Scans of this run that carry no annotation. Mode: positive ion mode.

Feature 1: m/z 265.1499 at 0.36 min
89.108|0.035
145.027|0.092
177.054|1.000
178.057|0.107
248.128|0.072
265.153|0.306

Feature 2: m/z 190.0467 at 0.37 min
144.043|0.083
145.047|0.011
162.054|0.458
163.060|0.052
172.039|0.051
173.043|0.010
190.049|1.000

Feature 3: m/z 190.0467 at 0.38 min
144.044|0.092
162.054|0.492
163.057|0.041
172.038|0.059
190.049|1.000

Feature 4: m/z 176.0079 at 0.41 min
118.085|0.113
132.020|0.950
133.024|0.073
176.010|1.000

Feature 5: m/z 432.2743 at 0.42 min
89.060|0.085
133.085|0.152
138.055|1.000
139.057|0.080
177.111|0.105
221.137|0.029
293.159|0.032
415.254|0.311
416.256|0.054
432.280|0.129

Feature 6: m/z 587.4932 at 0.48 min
149.095|0.023
206.153|0.081
223.180|0.038
277.225|0.131
278.229|0.026
279.240|0.028
294.253|1.000
295.255|0.187
296.267|0.191
585.288|0.031

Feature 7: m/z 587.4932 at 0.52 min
149.096|0.023
206.153|0.083
223.179|0.037
277.226|0.141
279.240|0.027
294.253|1.000
295.255|0.188
296.268|0.212
297.270|0.024

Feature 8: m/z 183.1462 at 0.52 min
72.082|0.452
73.086|0.030
85.065|0.053
156.137|1.000
157.141|0.059
183.148|0.387

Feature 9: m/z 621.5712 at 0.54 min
206.152|0.064
223.179|0.030
240.232|0.021
277.226|0.131
278.227|0.021
279.243|0.031
294.252|1.000
295.255|0.189
296.267|0.246
311.306|0.061
328.331|0.487
329.333|0.087

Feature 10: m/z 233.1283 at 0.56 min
91.054|0.063
105.069|0.053
111.043|0.036
117.068|0.054
129.057|0.035
155.081|0.173
173.079|0.362
191.085|0.101
199.095|0.067
205.101|0.065
217.105|1.000
217.155|0.037
218.109|0.073
233.132|0.833

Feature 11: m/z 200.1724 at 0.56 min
72.082|0.220
156.138|0.907
157.140|0.094
183.148|1.000
184.151|0.129

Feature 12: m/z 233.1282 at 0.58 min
91.054|0.137
101.058|0.046
105.069|0.101
111.041|0.043
117.072|0.064
129.056|0.034
155.068|0.079
173.080|0.320
191.084|0.083
205.102|0.051
217.106|1.000
217.154|0.026
218.110|0.062
233.132|0.985

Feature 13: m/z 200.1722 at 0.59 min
72.082|0.235
156.138|0.856
157.141|0.107
183.148|1.000
184.151|0.111

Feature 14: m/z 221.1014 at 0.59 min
79.053|0.090
131.019|0.065
133.104|0.066
143.035|0.053
158.055|0.075
159.079|0.071
160.131|0.066
161.094|0.054
172.896|0.058
194.110|0.058
202.098|0.073
203.140|0.080
204.129|0.081
221.103|1.000

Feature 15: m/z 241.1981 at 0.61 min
73.066|0.334
85.105|0.342
98.060|0.467
123.121|0.430
126.096|0.231
152.111|0.254
153.111|0.276
165.123|0.246
181.134|0.254
198.151|0.849
208.171|0.235
224.182|0.338
225.157|1.000
241.202|0.996

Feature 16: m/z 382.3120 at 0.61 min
72.081|0.026
156.137|0.183
157.140|0.025
183.148|1.000
184.151|0.118

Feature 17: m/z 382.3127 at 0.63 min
72.083|0.024
156.137|0.183
183.148|1.000
184.151|0.122

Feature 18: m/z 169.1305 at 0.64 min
72.082|0.348
81.075|0.028
83.063|0.024
109.066|0.041
110.007|0.045
126.089|0.101
140.123|0.024
142.122|1.000
143.131|0.063
146.161|0.034
151.109|0.028
152.099|0.031
153.097|0.037
169.133|0.243

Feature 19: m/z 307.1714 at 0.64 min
114.102|0.109
115.085|0.029
117.032|0.013
126.057|0.021
131.127|0.059
145.026|0.048
177.054|0.641
178.057|0.074
248.126|0.037
290.148|0.078
291.150|0.028
307.174|1.000

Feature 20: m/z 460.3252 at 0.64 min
131.128|0.119
233.130|0.023
278.189|1.000
279.192|0.242
280.194|0.029

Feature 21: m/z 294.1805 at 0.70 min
91.054|0.171
105.070|0.132
107.048|0.178
117.069|0.146
149.095|0.176
178.121|0.083
191.083|0.131
206.152|0.579
223.177|0.106
233.131|1.000
234.134|0.203
277.225|0.470
278.228|0.097
294.183|0.536

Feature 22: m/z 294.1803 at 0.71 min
91.054|0.149
105.070|0.139
107.048|0.196
117.069|0.209
146.165|0.072
149.095|0.161
191.084|0.136
206.153|0.496
223.178|0.104
233.131|1.000
234.134|0.185
277.225|0.372
278.229|0.073
294.183|0.485

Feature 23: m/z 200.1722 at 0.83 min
72.082|0.187
156.137|0.902
157.139|0.078
183.148|1.000
184.152|0.118

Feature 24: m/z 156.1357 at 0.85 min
72.083|1.000
73.088|0.071
81.070|0.048
85.077|0.062
121.069|0.033
137.094|0.062
138.053|0.054
138.092|0.082
139.073|0.064
139.108|0.056
140.114|0.101
156.138|0.151

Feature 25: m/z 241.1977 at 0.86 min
112.113|1.000
116.118|0.795
123.100|0.931
125.060|0.795
133.100|0.809
141.115|0.795
147.115|0.822
161.132|0.849
163.068|0.849
165.087|0.863
188.163|0.753
189.127|0.781
198.152|0.822
207.088|0.753

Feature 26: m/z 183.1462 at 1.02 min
72.082|0.405
73.085|0.025
85.064|0.026
156.137|1.000
157.141|0.085
183.148|0.411

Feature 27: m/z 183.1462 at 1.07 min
72.081|0.427
85.064|0.034
156.137|1.000
157.140|0.083
183.147|0.359

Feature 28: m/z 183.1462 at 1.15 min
72.082|0.430
85.065|0.025
137.131|0.024
156.137|1.000
157.141|0.064
183.147|0.444

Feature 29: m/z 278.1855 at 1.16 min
84.080|0.016
91.054|0.084
105.069|0.061
117.070|0.087
129.072|0.012
155.082|0.015
178.072|0.008
179.083|0.008
191.084|0.074
205.100|0.020
218.104|0.009
233.131|0.337
234.134|0.049
278.189|1.000

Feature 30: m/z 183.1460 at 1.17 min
72.082|0.452
73.084|0.027
85.066|0.024
137.131|0.045
141.961|0.021
156.137|1.000
157.140|0.098
183.148|0.438

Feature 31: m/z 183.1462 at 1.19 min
72.082|0.465
73.085|0.030
85.065|0.025
137.132|0.039
156.137|1.000
157.139|0.076
183.148|0.455

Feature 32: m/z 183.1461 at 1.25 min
72.081|0.328
73.085|0.028
85.066|0.026
137.130|0.026
141.957|0.023
156.137|1.000
157.140|0.130
183.148|0.399

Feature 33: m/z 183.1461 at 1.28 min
72.082|0.437
85.064|0.037
156.137|1.000
157.140|0.076
159.969|0.023
183.148|0.403

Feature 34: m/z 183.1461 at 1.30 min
72.082|0.465
85.064|0.040
137.132|0.029
141.960|0.027
156.137|1.000
157.141|0.050
183.148|0.424

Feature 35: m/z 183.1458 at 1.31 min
72.082|0.389
85.066|0.022
137.133|0.044
156.137|1.000
157.140|0.093
183.147|0.472

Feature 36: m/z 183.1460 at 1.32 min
72.082|0.419
137.132|0.045
141.957|0.023
156.137|1.000
157.140|0.072
183.147|0.459

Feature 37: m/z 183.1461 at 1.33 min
72.082|0.332
85.065|0.030
137.132|0.047
141.957|0.023
156.137|1.000
157.141|0.059
183.148|0.435

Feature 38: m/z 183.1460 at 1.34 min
72.082|0.325
85.065|0.043
137.131|0.035
156.137|1.000
157.140|0.117
183.148|0.482

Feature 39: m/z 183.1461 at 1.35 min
72.082|0.377
137.134|0.032
141.957|0.021
156.137|1.000
157.140|0.098
159.975|0.028
183.146|0.341

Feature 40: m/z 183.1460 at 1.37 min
72.082|0.426
85.064|0.025
137.131|0.051
156.137|1.000
157.139|0.060
159.966|0.020
183.148|0.460

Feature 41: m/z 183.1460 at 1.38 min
72.082|0.381
85.067|0.033
156.136|1.000
157.139|0.083
183.147|0.367

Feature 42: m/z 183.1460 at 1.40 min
72.081|0.398
85.065|0.082
137.131|0.031
156.137|1.000
157.139|0.085
183.147|0.417

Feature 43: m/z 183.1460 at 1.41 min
72.082|0.347
85.064|0.023
137.132|0.045
156.137|1.000
157.141|0.037
183.148|0.371

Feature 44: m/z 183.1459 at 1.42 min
72.082|0.432
137.131|0.039
141.955|0.025
156.137|1.000
157.139|0.078
183.149|0.409

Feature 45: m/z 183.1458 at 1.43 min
72.082|0.428
85.066|0.031
95.089|0.020
137.134|0.021
141.957|0.034
156.137|1.000
157.139|0.082
183.147|0.430

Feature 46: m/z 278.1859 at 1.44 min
84.082|0.030
91.053|0.029
105.069|0.046
117.068|0.070
118.073|0.015
149.019|0.022
155.085|0.039
191.085|0.038
204.092|0.010
205.101|0.019
218.107|0.025
233.131|0.277
234.137|0.036
278.188|1.000

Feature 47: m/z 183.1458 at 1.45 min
72.082|0.446
85.065|0.041
137.130|0.045
156.137|1.000
157.139|0.097
183.148|0.456

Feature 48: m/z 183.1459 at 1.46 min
72.082|0.373
73.080|0.024
137.129|0.036
141.957|0.044
156.137|1.000
157.141|0.093
183.147|0.493

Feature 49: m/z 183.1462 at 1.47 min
72.082|0.307
137.130|0.046
141.962|0.022
156.137|1.000
157.139|0.068
159.965|0.031
183.147|0.442

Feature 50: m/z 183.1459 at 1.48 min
72.082|0.337
156.137|1.000
157.141|0.110
159.968|0.022
183.148|0.454

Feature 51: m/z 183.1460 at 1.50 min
72.082|0.259
85.065|0.049
137.132|0.020
156.137|1.000
157.141|0.072
183.146|0.419

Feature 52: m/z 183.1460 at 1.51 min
72.082|0.455
73.086|0.023
85.067|0.021
137.131|0.024
141.955|0.039
156.137|1.000
157.141|0.131
159.967|0.025
183.147|0.403

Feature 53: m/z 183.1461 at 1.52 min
72.082|0.309
73.082|0.028
95.087|0.033
113.969|0.029
141.956|0.027
156.137|1.000
157.142|0.118
159.967|0.032
183.148|0.341

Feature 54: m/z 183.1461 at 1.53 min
72.082|0.506
85.066|0.038
156.137|1.000
157.141|0.066
183.148|0.404

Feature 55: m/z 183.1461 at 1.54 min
72.082|0.339
73.084|0.038
85.066|0.036
141.959|0.028
156.137|1.000
157.141|0.062
183.147|0.354

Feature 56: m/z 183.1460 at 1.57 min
72.082|0.422
73.084|0.021
85.065|0.063
156.137|1.000
157.138|0.068
183.146|0.411

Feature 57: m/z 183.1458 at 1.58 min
72.082|0.390
85.065|0.037
156.137|1.000
157.139|0.083
159.968|0.026
183.146|0.449

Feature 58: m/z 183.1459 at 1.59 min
72.082|0.396
85.063|0.049
156.137|1.000
157.148|0.048
159.967|0.055
183.148|0.425

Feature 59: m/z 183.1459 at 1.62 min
72.082|0.517
85.064|0.050
141.960|0.036
156.137|1.000
157.142|0.050
159.967|0.021
183.146|0.350

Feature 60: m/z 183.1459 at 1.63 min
72.082|0.435
141.962|0.032
156.137|1.000
157.142|0.056
183.148|0.442

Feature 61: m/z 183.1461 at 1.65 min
72.081|0.230
73.088|0.020
141.958|0.029
156.137|1.000
157.138|0.059
183.149|0.391

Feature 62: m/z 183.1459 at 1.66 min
72.082|0.278
72.101|0.035
85.063|0.036
141.956|0.032
156.138|1.000
157.141|0.092
159.971|0.027
183.148|0.430

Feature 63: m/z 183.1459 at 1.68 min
72.081|0.361
73.084|0.023
85.064|0.021
156.137|1.000
157.139|0.038
183.149|0.435

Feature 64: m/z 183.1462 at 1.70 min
72.082|0.331
85.069|0.021
141.955|0.045
156.137|1.000
157.142|0.060
183.149|0.437

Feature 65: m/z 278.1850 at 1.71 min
91.052|0.040
105.069|0.091
117.069|0.039
129.067|0.018
149.021|0.024
155.082|0.029
179.080|0.020
191.088|0.031
205.099|0.020
207.113|0.011
218.107|0.019
233.132|0.260
234.136|0.039
278.187|1.000

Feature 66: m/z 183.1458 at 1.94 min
72.082|0.582
73.086|0.021
85.065|0.059
113.963|0.025
141.955|0.030
156.138|1.000
157.140|0.060
159.965|0.039
183.148|0.500

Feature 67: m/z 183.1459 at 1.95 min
72.083|0.367
85.064|0.039
156.138|1.000
159.974|0.023
183.146|0.337

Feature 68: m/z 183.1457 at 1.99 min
72.082|0.433
73.089|0.031
85.063|0.034
97.972|0.024
123.118|0.026
141.958|0.055
156.137|1.000
157.141|0.038
183.148|0.355

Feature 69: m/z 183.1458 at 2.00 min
72.082|0.510
85.068|0.030
88.932|0.022
141.956|0.080
156.137|1.000
157.141|0.065
183.147|0.321

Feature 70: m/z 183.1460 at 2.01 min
72.082|0.402
85.066|0.039
112.965|0.024
113.962|0.026
123.077|0.026
156.137|1.000
157.138|0.046
159.966|0.024
183.148|0.344

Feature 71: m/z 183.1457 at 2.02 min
72.082|0.568
78.941|0.022
113.077|0.023
123.110|0.030
141.956|0.086
156.137|1.000
157.139|0.119
183.147|0.324

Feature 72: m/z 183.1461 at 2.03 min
72.082|0.509
113.974|0.025
141.960|0.063
142.052|0.021
156.137|1.000
157.140|0.061
159.963|0.046
183.145|0.503

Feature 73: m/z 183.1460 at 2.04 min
72.082|0.268
124.040|0.035
131.970|0.032
141.953|0.040
156.137|1.000
157.144|0.046
159.968|0.042
183.147|0.360

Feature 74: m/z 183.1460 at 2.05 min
72.081|0.360
72.936|0.027
89.939|0.028
141.957|0.036
156.137|1.000
157.140|0.056
183.146|0.299

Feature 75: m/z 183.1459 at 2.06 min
72.083|0.276
141.955|0.022
156.137|1.000
157.139|0.039
159.969|0.067
183.147|0.259

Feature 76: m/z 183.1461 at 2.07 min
72.081|0.305
97.967|0.039
111.138|0.021
125.070|0.045
131.971|0.020
141.959|0.079
156.137|1.000
157.141|0.028
159.966|0.060
183.149|0.485

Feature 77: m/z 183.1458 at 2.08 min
72.082|0.521
85.062|0.050
97.068|0.025
123.094|0.033
141.959|0.097
153.130|0.025
156.137|1.000
157.142|0.165
159.967|0.039
165.090|0.028
183.148|0.578

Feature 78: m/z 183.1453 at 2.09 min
71.979|0.022
72.082|0.496
131.970|0.031
141.956|0.089
149.986|0.021
156.137|1.000
157.140|0.066
159.966|0.084
183.148|0.416

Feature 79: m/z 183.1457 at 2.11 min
72.081|0.537
85.068|0.042
89.941|0.024
118.934|0.032
141.958|0.066
156.137|1.000
157.138|0.094
159.966|0.063
183.147|0.538

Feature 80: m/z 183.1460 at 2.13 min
72.082|0.610
72.940|0.026
113.963|0.028
141.953|0.053
141.972|0.033
156.137|1.000
157.139|0.044
159.965|0.036
183.149|0.447

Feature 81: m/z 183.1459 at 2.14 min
72.081|0.421
91.053|0.021
113.962|0.045
141.955|0.020
141.981|0.023
155.880|0.022
156.137|1.000
157.147|0.037
159.966|0.052
159.988|0.021
183.146|0.311

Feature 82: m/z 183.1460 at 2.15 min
72.082|0.412
85.064|0.058
141.955|0.060
156.137|1.000
157.141|0.058
177.971|0.027
183.149|0.461

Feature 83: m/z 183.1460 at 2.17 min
72.082|0.345
88.928|0.020
113.960|0.020
130.964|0.021
137.071|0.021
141.021|0.024
141.963|0.053
148.976|0.029
156.137|1.000
156.171|0.022
157.141|0.047
159.966|0.099
183.147|0.364

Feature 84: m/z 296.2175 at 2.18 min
107.049|0.490
108.051|0.041
121.061|0.026
121.106|0.022
149.059|0.664
150.059|0.038
167.068|1.000
168.074|0.098
222.136|0.029
223.127|0.048
237.122|0.024
279.236|0.051
296.221|0.113

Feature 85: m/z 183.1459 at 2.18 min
72.082|0.333
72.934|0.022
83.087|0.023
119.047|0.020
156.137|1.000
157.141|0.103
159.969|0.036
183.147|0.283

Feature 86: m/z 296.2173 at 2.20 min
107.049|0.371
108.048|0.038
149.058|0.732
167.069|1.000
168.071|0.109
208.171|0.021
219.175|0.034
223.131|0.135
296.217|0.089

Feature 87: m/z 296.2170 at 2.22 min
88.979|0.026
107.048|0.478
108.054|0.052
149.058|0.617
150.063|0.085
163.117|0.022
166.086|0.023
167.068|1.000
167.093|0.046
168.074|0.066
185.081|0.033
223.131|0.120
224.114|0.021
224.136|0.022

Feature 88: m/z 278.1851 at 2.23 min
84.086|0.014
91.055|0.057
105.067|0.055
117.069|0.095
149.026|0.039
155.082|0.019
179.081|0.020
180.084|0.011
191.084|0.093
192.091|0.012
218.103|0.023
233.130|0.270
234.135|0.040
278.188|1.000

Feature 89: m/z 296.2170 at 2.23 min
107.048|0.291
108.052|0.064
149.058|0.685
150.062|0.051
167.068|1.000
168.075|0.101
185.080|0.055
223.127|0.110
278.224|0.023
279.235|0.030
296.220|0.056

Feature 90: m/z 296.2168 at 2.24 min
107.049|0.322
149.058|0.551
150.066|0.052
167.069|1.000
168.072|0.069
185.080|0.034
219.172|0.022
223.135|0.105
224.139|0.040
279.234|0.026
296.220|0.145

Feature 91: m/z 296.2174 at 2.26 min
107.048|0.439
107.072|0.027
121.065|0.029
149.058|0.758
150.060|0.025
167.068|1.000
167.100|0.030
168.072|0.078
223.131|0.114
224.181|0.023
278.232|0.043
279.246|0.028
296.218|0.031

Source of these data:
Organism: Euphorbia lathyris
MS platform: Maxis II q-TOF
Study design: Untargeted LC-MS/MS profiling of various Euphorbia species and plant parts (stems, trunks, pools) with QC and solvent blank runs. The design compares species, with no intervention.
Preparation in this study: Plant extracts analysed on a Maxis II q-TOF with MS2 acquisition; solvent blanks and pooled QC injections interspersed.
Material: stem
Data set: Various plant parts
